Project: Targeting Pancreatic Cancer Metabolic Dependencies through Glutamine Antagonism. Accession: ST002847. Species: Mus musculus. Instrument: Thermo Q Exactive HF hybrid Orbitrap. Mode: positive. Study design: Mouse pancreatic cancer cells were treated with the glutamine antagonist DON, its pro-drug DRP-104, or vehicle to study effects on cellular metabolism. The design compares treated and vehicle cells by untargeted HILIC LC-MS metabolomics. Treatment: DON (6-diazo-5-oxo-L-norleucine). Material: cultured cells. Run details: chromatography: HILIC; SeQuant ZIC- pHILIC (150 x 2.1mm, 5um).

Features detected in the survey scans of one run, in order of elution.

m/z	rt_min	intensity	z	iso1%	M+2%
121.9961	13.17	3.8e4	-	-	-
669.1378	13.17	2.9e4	-	-	-
617.0832	13.19	4.7e4	-	-	-
122.0403	13.19	3.6e4	-	-	-
435.0318	13.19	3.0e4	-	-	-
78.0910	13.21	4.2e4	-	-	-
122.0401	13.21	3.7e4	-	-	-
212.1511	13.23	1.1e5	-	-	-
244.0926	13.23	3.8e4	-	-	-
413.0500	13.23	3.8e4	-	-	-
118.0653	13.23	3.0e4	-	-	-
221.0767	13.26	1.0e5	-	-	-
122.0175	13.26	4.8e4	-	-	-
758.9725	13.26	3.5e4	-	-	-
81.0341	13.28	4.9e4	-	-	-
78.0904	13.28	3.8e4	-	-	-
78.0794	13.28	3.7e4	-	-	-
122.0388	13.30	4.4e4	-	-	-
176.9614	13.32	2.3e5	-	-	-
207.0052	13.32	4.1e4	-	-	-
78.1025	13.32	3.5e4	-	-	-
193.1337	13.34	3.3e4	-	-	-
293.0970	13.34	3.1e4	-	-	-
212.0400	13.37	8.7e4	-	-	-
78.0797	13.37	3.6e4	-	-	-
251.0691	13.42	1.1e5	-	-	-
438.8409	13.42	6.7e4	-	-	-
329.0758	13.42	3.9e4	-	-	-
336.8931	13.44	2.1e5	-	-	-
416.8590	13.44	1.4e5	-	-	-
139.1229	13.44	4.3e4	-	-	-
212.1502	13.46	9.6e4	-	-	-
358.8748	13.46	7.1e4	-	-	-
228.1956	13.46	5.9e4	-	-	-
276.1546	13.46	4.3e4	-	-	-
122.0400	13.46	4.1e4	-	-	-
947.9621	13.46	3.2e4	-	-	-
380.1107	13.48	9.0e4	1	18	-
225.0153	13.48	6.6e4	-	-	-
396.8597	13.48	5.3e4	-	-	-
